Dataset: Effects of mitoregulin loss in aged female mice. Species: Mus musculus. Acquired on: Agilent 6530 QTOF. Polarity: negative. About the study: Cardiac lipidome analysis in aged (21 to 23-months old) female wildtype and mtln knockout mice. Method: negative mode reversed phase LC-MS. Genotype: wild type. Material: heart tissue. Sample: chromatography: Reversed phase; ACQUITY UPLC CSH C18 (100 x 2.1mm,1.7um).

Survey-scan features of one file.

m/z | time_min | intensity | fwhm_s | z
271.2 | 1.80 | 7.8e2 | 16 | -
612.3 | 1.85 | 3.4e3 | 17 | 1
524.3 | 1.85 | 2.1e3 | 16 | 1
589.3 | 1.90 | 6.7e2 | 20 | -
588.3 | 1.93 | 2.0e3 | 17 | -
564.3 | 1.99 | 4.3e3 | 15 | 1
316.7 | 1.99 | 8.9e2 | 58 | -
552.3 | 2.04 | 9.2e2 | 14 | -
279.2 | 2.11 | 5.6e2 | 14 | -
585.3 | 2.34 | 7.0e3 | 14 | 1
621.3 | 2.34 | 9.2e2 | 12 | 1
540.3 | 2.38 | 4.5e4 | 12 | 1
347.2 | 2.44 | 1.7e4 | 13 | 1
301.2 | 2.44 | 1.9e3 | 11 | 1
452.3 | 2.44 | 1.4e3 | 12 | 1
337.1 | 2.48 | 5.7e2 | 16 | -
444.3 | 2.51 | 5.6e2 | 12 | -
255.2 | 2.52 | 7.4e2 | 14 | -
485.3 | 2.57 | 1.2e4 | 14 | 1
573.4 | 2.58 | 9.3e3 | 13 | 1
572.4 | 2.58 | 6.5e2 | 11 | -
299.3 | 2.60 | 1.0e3 | 16 | -
566.3 | 2.61 | 2.8e3 | 14 | 1
470.3 | 2.73 | 6.4e2 | 14 | -
281.2 | 2.77 | 9.5e2 | 14 | -
473.3 | 2.82 | 8.2e3 | 11 | 1
390.3 | 2.88 | 6.8e2 | 11 | -
554.3 | 2.92 | 8.2e2 | 12 | -
565.1 | 2.97 | 5.7e2 | 11 | -
461.3 | 3.06 | 1.0e3 | 11 | 1
126.9 | 3.37 | 4.4e3 | 39 | -
301.2 | 3.37 | 1.5e3 | 10 | -
489.3 | 3.42 | 1.4e3 | 9 | 1
451.2 | 3.48 | 7.6e2 | 9 | -
568.4 | 3.50 | 9.7e4 | 10 | 1
1091.7 | 3.51 | 1.4e3 | 9 | 1
480.3 | 3.59 | 5.0e3 | 9 | 1
449.3 | 3.63 | 6.4e2 | 9 | -
227.2 | 3.66 | 4.0e3 | 7 | 1
671.3 | 3.67 | 8.5e2 | 7 | 1
681.3 | 3.69 | 5.8e3 | 6 | 1
698.3 | 3.69 | 1.1e3 | 7 | 1
863.5 | 3.69 | 6.4e2 | 6 | 1
377.3 | 3.70 | 9.8e2 | 27 | 1
763.2 | 3.71 | 6.1e2 | 7 | -
341.3 | 3.73 | 2.4e3 | 6 | 1
327.2 | 3.78 | 3.1e4 | 8 | 1
655.4 | 3.78 | 1.3e3 | 6 | 1
283.2 | 3.78 | 8.4e2 | 9 | -
667.3 | 3.78 | 7.3e2 | 7 | -
475.3 | 3.79 | 6.7e3 | 9 | 1
375.2 | 3.85 | 4.9e3 | 7 | 1
465.3 | 3.86 | 1.7e3 | 9 | 1
467.3 | 3.87 | 5.6e2 | 11 | -
375.3 | 3.90 | 3.4e3 | 6 | 1
667.5 | 3.90 | 1.2e3 | 7 | 1
365.2 | 3.90 | 8.8e2 | 7 | -
464.3 | 3.91 | 1.5e3 | 6 | -
303.2 | 3.93 | 1.5e4 | 6 | 1
582.4 | 3.93 | 5.8e2 | 7 | -
711.4 | 3.96 | 6.1e2 | 12 | -
279.2 | 4.03 | 8.8e3 | 6 | 1
329.2 | 4.03 | 4.1e3 | 4 | 1
503.2 | 4.09 | 5.8e2 | 4 | -
709.3 | 4.10 | 1.7e3 | 5 | 1
359.2 | 4.12 | 1.2e3 | 6 | 1
643.3 | 4.17 | 1.9e3 | 6 | 1
242.2 | 4.17 | 9.3e2 | 7 | -
419.2 | 4.19 | 2.2e4 | 5 | 1
1091.5 | 4.19 | 5.5e2 | 4 | -
372.3 | 4.24 | 6.9e2 | 5 | -
669.3 | 4.25 | 1.5e3 | 6 | 1
449.2 | 4.34 | 8.0e2 | 6 | 1
419.2 | 4.37 | 1.1e4 | 6 | 1
739.4 | 4.37 | 2.1e3 | 4 | -
481.2 | 4.37 | 6.0e2 | 6 | -
384.3 | 4.38 | 1.3e3 | 6 | 1
465.3 | 4.40 | 2.3e4 | 5 | 1
477.3 | 4.40 | 1.1e3 | 9 | 1
505.3 | 4.41 | 1.5e3 | 5 | 1
657.5 | 4.41 | 7.3e2 | 4 | -
255.2 | 4.42 | 4.0e4 | 8 | 1
377.3 | 4.42 | 5.2e3 | 6 | 1
447.3 | 4.42 | 1.3e3 | 5 | -
124.0 | 4.42 | 1.3e3 | 6 | -
113.0 | 4.42 | 1.2e3 | 16 | -
301.2 | 4.42 | 1.1e3 | 7 | -
540.3 | 4.42 | 9.4e2 | 4 | -
587.5 | 4.42 | 6.1e2 | 6 | -
325.2 | 4.43 | 1.5e3 | 7 | -
511.5 | 4.43 | 1.5e3 | 6 | 1
297.2 | 4.43 | 7.8e2 | 6 | -
311.2 | 4.44 | 1.5e3 | 6 | 1
339.2 | 4.44 | 1.0e3 | 6 | 1
459.2 | 4.44 | 8.6e2 | 8 | 1
242.2 | 4.44 | 5.4e2 | 9 | -
331.3 | 4.46 | 3.2e3 | 5 | 1
613.5 | 4.46 | 2.3e3 | 4 | 1
491.4 | 4.46 | 7.2e2 | 11 | -
473.3 | 4.46 | 6.3e2 | 16 | -
739.4 | 4.49 | 1.8e3 | 5 | 1
410.3 | 4.49 | 5.5e2 | 5 | -
281.2 | 4.51 | 9.2e3 | 6 | 1
479.3 | 4.51 | 2.7e3 | 5 | 1
1075.5 | 4.51 | 1.5e3 | 5 | 1
395.3 | 4.51 | 1.1e3 | 7 | -
639.6 | 4.54 | 1.2e3 | 6 | 1
126.9 | 4.55 | 1.8e4 | 17 | -
723.6 | 4.55 | 2.2e3 | 6 | 1
524.3 | 4.55 | 7.9e2 | 4 | -
403.3 | 4.56 | 6.1e3 | 6 | 1
393.3 | 4.56 | 2.4e3 | 5 | 1
501.2 | 4.66 | 1.1e3 | 6 | 1
519.2 | 4.66 | 9.9e2 | 6 | -
697.4 | 4.69 | 4.1e3 | 5 | 1
743.4 | 4.69 | 1.6e3 | 4 | 1
733.3 | 4.69 | 9.8e2 | 5 | 1
205.1 | 4.70 | 9.3e2 | 6 | -
663.4 | 4.82 | 1.5e3 | 5 | 1
423.3 | 4.88 | 1.2e3 | 5 | -
1059.5 | 4.94 | 2.9e3 | 5 | 1
412.3 | 5.05 | 1.7e4 | 6 | 1
402.3 | 5.05 | 1.2e3 | 5 | -
887.5 | 5.06 | 8.0e2 | 6 | 1
443.2 | 5.07 | 3.7e5 | 6 | 1
489.3 | 5.07 | 4.7e3 | 6 | 1
479.2 | 5.07 | 3.9e3 | 7 | 1
481.2 | 5.07 | 1.9e3 | 7 | 1
982.7 | 5.08 | 4.3e3 | 6 | 1
1077.8 | 5.15 | 4.5e3 | 4 | 1
905.8 | 5.17 | 4.2e3 | 4 | 1
402.3 | 5.17 | 2.6e3 | 5 | 1
404.3 | 5.17 | 9.9e2 | 4 | -
538.4 | 5.18 | 1.6e5 | 4 | 1
865.5 | 5.18 | 9.7e4 | 4 | 1
126.9 | 5.18 | 2.3e4 | 11 | -
952.6 | 5.18 | 1.6e3 | 4 | 1
606.4 | 5.18 | 7.4e2 | 6 | -
822.5 | 5.18 | 6.4e2 | 6 | -
124.0 | 5.19 | 5.5e3 | 5 | -
791.5 | 5.19 | 3.5e3 | 5 | 1
767.5 | 5.19 | 1.8e3 | 6 | 1
311.2 | 5.19 | 1.7e3 | 7 | 1
325.2 | 5.19 | 1.6e3 | 6 | 1
650.6 | 5.19 | 1.5e3 | 6 | 1
339.2 | 5.19 | 1.1e3 | 6 | -
297.2 | 5.19 | 8.3e2 | 6 | -
474.4 | 5.19 | 6.4e2 | 4 | -
283.3 | 5.20 | 9.2e4 | 5 | 1
564.4 | 5.20 | 4.9e3 | 4 | 1
987.6 | 5.20 | 4.8e3 | 4 | 1
985.6 | 5.20 | 1.8e3 | 5 | 1
567.5 | 5.20 | 1.4e3 | 6 | -
329.3 | 5.20 | 1.3e3 | 6 | 1
377.3 | 5.20 | 1.3e3 | 7 | 1
804.5 | 5.20 | 1.2e3 | 7 | 1
778.5 | 5.20 | 9.9e2 | 6 | 1
459.2 | 5.20 | 6.9e2 | 6 | -
697.5 | 5.21 | 7.8e2 | 4 | 1
479.4 | 5.21 | 6.3e2 | 6 | -
841.5 | 5.23 | 3.8e4 | 4 | 1
560.4 | 5.23 | 1.5e3 | 4 | 1
577.2 | 5.23 | 1.5e3 | 5 | 1
868.5 | 5.27 | 3.4e3 | 5 | 1
817.5 | 5.31 | 2.3e4 | 5 | 1
604.5 | 5.31 | 2.0e3 | 5 | 1
677.4 | 5.32 | 1.0e3 | 7 | 1
913.6 | 5.37 | 2.1e3 | 4 | 1
915.6 | 5.40 | 3.5e3 | 5 | 1
951.6 | 5.40 | 7.4e2 | 4 | -
1043.5 | 5.41 | 1.5e3 | 5 | 1
793.5 | 5.46 | 1.3e3 | 9 | 1
691.4 | 5.49 | 3.9e3 | 5 | 1
843.5 | 5.50 | 5.9e2 | 9 | 1
867.5 | 5.51 | 1.1e3 | 9 | 1
517.3 | 5.52 | 1.4e4 | 5 | 1
769.5 | 5.56 | 3.4e3 | 6 | 1
1351.7 | 5.58 | 1.1e3 | 4 | 1
564.3 | 5.62 | 3.7e3 | 5 | 1
896.5 | 5.62 | 1.7e3 | 5 | 1
549.2 | 5.64 | 5.0e3 | 7 | 1
605.4 | 5.72 | 1.1e3 | 5 | 1
872.5 | 5.75 | 8.7e3 | 7 | 1
808.5 | 5.78 | 5.8e2 | 6 | -
821.6 | 5.79 | 6.4e3 | 6 | 1
811.4 | 5.79 | 7.1e2 | 5 | -
819.5 | 5.82 | 4.4e3 | 8 | 1
719.5 | 5.89 | 1.3e3 | 6 | 1
922.6 | 5.90 | 1.5e4 | 5 | 1
784.5 | 5.91 | 7.8e3 | 6 | 1
588.5 | 5.95 | 7.1e2 | 5 | -
822.5 | 5.97 | 1.1e4 | 6 | 1
969.6 | 5.97 | 7.6e2 | 4 | 1
971.6 | 5.97 | 5.6e2 | 3 | -
483.3 | 5.98 | 1.8e3 | 6 | 1
795.5 | 5.98 | 9.3e2 | 9 | 1
446.4 | 6.00 | 5.8e2 | 7 | -
881.5 | 6.01 | 1.2e3 | 6 | 1
745.5 | 6.02 | 4.3e3 | 6 | 1
824.5 | 6.03 | 3.7e3 | 8 | 1
769.5 | 6.04 | 1.0e3 | 7 | 1
566.4 | 6.05 | 3.1e4 | 6 | 1
834.5 | 6.08 | 3.5e3 | 5 | 1
898.6 | 6.09 | 1.1e4 | 5 | 1
771.5 | 6.09 | 6.8e3 | 5 | 1
311.3 | 6.10 | 6.4e2 | 5 | -
848.5 | 6.11 | 3.3e4 | 9 | 1
811.5 | 6.11 | 5.6e2 | 4 | -
655.4 | 6.14 | 1.5e3 | 5 | 1
643.3 | 6.14 | 8.6e2 | 6 | 1
806.5 | 6.14 | 6.4e2 | 28 | 1
661.3 | 6.14 | 5.9e2 | 5 | 1
924.6 | 6.15 | 3.1e3 | 5 | 1
734.5 | 6.16 | 1.7e3 | 6 | 1
908.6 | 6.16 | 1.1e3 | 5 | 1
798.5 | 6.17 | 1.1e3 | 5 | 1
857.5 | 6.18 | 2.4e3 | 5 | 1
793.5 | 6.22 | 3.0e3 | 5 | 1
942.5 | 6.23 | 6.6e2 | 10 | 1
874.6 | 6.24 | 3.4e5 | 6 | 1
768.5 | 6.24 | 2.0e3 | 5 | 1
790.5 | 6.24 | 8.9e2 | 6 | 1
760.5 | 6.27 | 2.9e4 | 6 | 1
810.5 | 6.28 | 5.8e3 | 5 | 1
883.5 | 6.28 | 1.9e3 | 6 | 1
774.5 | 6.29 | 1.3e3 | 7 | 1
833.5 | 6.29 | 8.5e2 | 7 | -
733.5 | 6.31 | 1.9e3 | 6 | 1
719.5 | 6.31 | 7.2e2 | 7 | -
839.4 | 6.33 | 6.5e3 | 7 | 1
347.2 | 6.33 | 1.3e3 | 7 | 1
301.2 | 6.34 | 1.9e3 | 7 | 1
836.5 | 6.37 | 1.4e4 | 5 | 1
126.9 | 6.37 | 9.7e2 | 26 | -
808.5 | 6.37 | 7.4e2 | 8 | 1
902.4 | 6.37 | 7.1e2 | 6 | 1
1104.8 | 6.37 | 6.5e2 | 6 | 1
859.5 | 6.39 | 1.5e3 | 6 | 1
800.5 | 6.40 | 5.7e3 | 14 | 1
769.5 | 6.42 | 2.1e3 | 6 | 1
786.5 | 6.45 | 2.1e5 | 6 | 1
824.5 | 6.45 | 7.0e3 | 8 | 1
1574.0 | 6.45 | 2.1e3 | 5 | 1
834.6 | 6.45 | 9.6e2 | 11 | -
1592.1 | 6.45 | 8.9e2 | 5 | 1
850.6 | 6.46 | 3.3e4 | 6 | 1
900.6 | 6.46 | 2.8e3 | 7 | 1
795.5 | 6.46 | 6.8e2 | 6 | 1
736.5 | 6.48 | 1.6e3 | 6 | -
763.6 | 6.48 | 9.5e2 | 7 | 1
835.6 | 6.48 | 5.6e2 | 10 | -
970.7 | 6.49 | 7.6e2 | 4 | 1
583.3 | 6.49 | 5.7e2 | 12 | -
876.6 | 6.50 | 6.7e3 | 6 | 1
862.6 | 6.53 | 4.6e3 | 7 | 1
718.5 | 6.53 | 1.1e3 | 7 | 1
745.5 | 6.54 | 4.9e4 | 6 | 1
858.6 | 6.58 | 2.6e3 | 6 | 1
748.5 | 6.58 | 2.0e3 | 6 | -
826.6 | 6.59 | 4.3e4 | 6 | 1
623.2 | 6.60 | 6.9e2 | 6 | 1
860.6 | 6.66 | 1.2e3 | 9 | 1
491.4 | 6.66 | 1.1e3 | 26 | 1
762.5 | 6.67 | 9.7e3 | 7 | 1
812.5 | 6.67 | 7.5e3 | 8 | 1
736.5 | 6.67 | 1.6e3 | 8 | 1
926.6 | 6.67 | 6.5e2 | 6 | 1
773.5 | 6.68 | 2.7e3 | 6 | -
838.6 | 6.68 | 1.2e3 | 7 | 1
820.5 | 6.68 | 7.0e2 | 4 | 1
866.6 | 6.69 | 5.8e2 | 4 | -
747.6 | 6.71 | 6.1e4 | 5 | 1
788.5 | 6.72 | 1.3e4 | 4 | 1
774.5 | 6.72 | 7.0e3 | 6 | 1
740.5 | 6.73 | 3.7e4 | 5 | 1
849.6 | 6.73 | 1.6e3 | 6 | -
853.6 | 6.74 | 2.8e4 | 3 | 1
1553.1 | 6.74 | 2.9e3 | 6 | 1
1189.8 | 6.75 | 8.0e2 | 11 | 1
850.6 | 6.76 | 1.2e6 | 9 | 1
1656.1 | 6.76 | 8.6e4 | 6 | 1
915.6 | 6.79 | 1.1e3 | 9 | 1
918.5 | 6.81 | 6.6e2 | 14 | -
783.6 | 6.82 | 1.8e3 | 3 | 1
1576.1 | 6.82 | 1.1e3 | 6 | 1
782.6 | 6.84 | 4.3e3 | 4 | 1
1682.1 | 6.85 | 3.8e3 | 6 | 1
909.5 | 6.86 | 4.7e3 | 9 | 1
954.7 | 6.86 | 2.5e3 | 5 | 1
1191.8 | 6.86 | 2.4e3 | 6 | 1
770.5 | 6.87 | 5.0e5 | 4 | 1
876.6 | 6.87 | 1.3e5 | 6 | 1
738.5 | 6.87 | 1.4e4 | 4 | 1
716.5 | 6.87 | 9.9e2 | 4 | 1
908.6 | 6.87 | 6.0e2 | 4 | -
744.5 | 6.88 | 3.6e4 | 4 | 1
812.5 | 6.88 | 9.2e3 | 4 | 1
788.5 | 6.88 | 9.1e3 | 4 | 1
786.5 | 6.88 | 8.9e3 | 4 | 1
720.5 | 6.88 | 3.1e3 | 4 | 1
750.5 | 6.88 | 2.9e3 | 9 | 1
800.5 | 6.88 | 2.6e3 | 4 | 1
950.6 | 6.88 | 2.0e3 | 5 | 1
778.5 | 6.88 | 1.3e3 | 9 | 1
559.5 | 6.88 | 1.1e3 | 4 | 1
124.0 | 6.88 | 9.0e2 | 4 | -
804.5 | 6.88 | 8.7e2 | 4 | -
932.5 | 6.88 | 8.4e2 | 6 | 1
799.5 | 6.88 | 7.2e2 | 5 | -
844.5 | 6.90 | 1.1e4 | 4 | 1
659.5 | 6.90 | 7.3e3 | 4 | 1
838.5 | 6.90 | 6.3e3 | 4 | 1
806.5 | 6.90 | 1.3e3 | 4 | 1
712.5 | 6.90 | 8.9e2 | 5 | 1
805.5 | 6.90 | 8.4e2 | 5 | -
867.5 | 6.90 | 8.2e2 | 6 | 1
890.6 | 6.90 | 7.6e2 | 5 | 1
670.5 | 6.90 | 5.7e2 | 3 | -
958.5 | 6.90 | 5.6e2 | 4 | -
759.5 | 6.91 | 6.9e3 | 5 | 1
126.9 | 6.91 | 3.2e3 | 5 | -
980.7 | 6.91 | 1.8e3 | 5 | 1
834.5 | 6.92 | 1.5e5 | 4 | 1
732.5 | 6.92 | 8.6e3 | 5 | 1
790.5 | 6.92 | 6.9e3 | 4 | 1
621.3 | 6.93 | 5.8e3 | 3 | 1
623.3 | 6.93 | 2.9e3 | 3 | 1
648.3 | 6.93 | 1.1e3 | 4 | 1
149.0 | 6.93 | 6.4e2 | 4 | -
776.5 | 6.94 | 6.8e3 | 8 | 1
585.3 | 6.95 | 6.5e5 | 6 | 1
159.1 | 6.95 | 8.4e2 | 5 | -
1632.1 | 6.95 | 8.3e2 | 5 | 1
826.6 | 6.99 | 4.0e5 | 6 | 1
1608.1 | 6.99 | 4.7e3 | 4 | 1
902.6 | 6.99 | 1.5e3 | 6 | 1
1568.1 | 7.00 | 7.7e2 | 8 | 1
1667.1 | 7.00 | 5.5e2 | 5 | 1
1544.1 | 7.01 | 1.9e4 | 5 | 1
762.5 | 7.03 | 7.9e5 | 6 | 1
885.5 | 7.03 | 1.1e5 | 5 | 1
1526.0 | 7.03 | 2.2e4 | 4 | 1
821.5 | 7.03 | 8.3e3 | 6 | 1
818.5 | 7.03 | 1.3e3 | 6 | 1
1649.1 | 7.03 | 6.9e2 | 5 | 1
1634.1 | 7.04 | 1.5e3 | 6 | 1
1570.1 | 7.05 | 5.6e3 | 6 | 1
911.6 | 7.05 | 1.9e3 | 6 | 1
852.6 | 7.06 | 1.3e5 | 6 | 1
721.5 | 7.06 | 2.5e3 | 6 | 1
1660.1 | 7.06 | 6.0e2 | 7 | 1
1552.0 | 7.07 | 6.6e3 | 5 | 1
720.5 | 7.07 | 1.6e3 | 6 | -
758.5 | 7.07 | 7.4e2 | 7 | -
1596.1 | 7.08 | 2.6e3 | 6 | 1
1511.0 | 7.08 | 1.1e3 | 5 | 1
1520.1 | 7.10 | 1.2e3 | 6 | 1
788.5 | 7.11 | 5.4e5 | 6 | 1
772.5 | 7.11 | 8.8e2 | 7 | -
1578.1 | 7.12 | 1.1e4 | 5 | 1
1546.1 | 7.12 | 6.6e3 | 5 | 1
1537.1 | 7.12 | 4.0e3 | 5 | 1
1624.1 | 7.12 | 6.1e2 | 6 | 1
747.5 | 7.13 | 3.6e5 | 7 | 1
834.6 | 7.13 | 1.5e5 | 6 | 1
1496.0 | 7.13 | 1.6e3 | 5 | 1
1505.1 | 7.13 | 1.3e3 | 5 | 1
802.6 | 7.14 | 2.5e5 | 6 | 1
1592.1 | 7.14 | 1.8e3 | 5 | 1
1560.1 | 7.14 | 1.8e3 | 6 | 1
580.5 | 7.14 | 5.9e2 | 7 | -
810.5 | 7.17 | 2.7e3 | 7 | 1
1586.1 | 7.18 | 5.7e2 | 7 | 1
864.6 | 7.20 | 2.7e4 | 6 | 1
761.6 | 7.20 | 1.5e3 | 6 | -
860.6 | 7.22 | 1.6e4 | 6 | 1
722.5 | 7.22 | 1.2e3 | 6 | 1
828.6 | 7.23 | 8.3e4 | 6 | 1
797.5 | 7.23 | 3.9e3 | 4 | -
814.5 | 7.23 | 3.0e3 | 9 | 1
998.7 | 7.24 | 2.2e3 | 6 | 1
738.5 | 7.25 | 5.2e4 | 6 | 1
890.6 | 7.26 | 6.9e2 | 7 | 1
836.6 | 7.27 | 6.7e4 | 6 | 1
553.5 | 7.29 | 1.9e3 | 6 | 1
786.5 | 7.29 | 9.7e2 | 11 | 1
764.5 | 7.32 | 8.5e4 | 6 | 1
797.6 | 7.33 | 6.2e4 | 6 | 1
862.6 | 7.33 | 7.4e3 | 6 | 1
852.6 | 7.35 | 3.1e4 | 6 | 1
796.6 | 7.35 | 2.4e3 | 6 | -
887.6 | 7.36 | 2.1e3 | 6 | 1
810.6 | 7.37 | 1.6e4 | 6 | 1
791.5 | 7.37 | 3.7e3 | 8 | -
714.5 | 7.38 | 1.5e4 | 6 | 1
1512.1 | 7.38 | 2.2e3 | 5 | 1
1499.1 | 7.38 | 1.5e3 | 5 | 1
1554.1 | 7.38 | 1.1e3 | 6 | 1
1530.1 | 7.38 | 8.5e2 | 8 | 1
1462.0 | 7.39 | 1.2e3 | 5 | 1
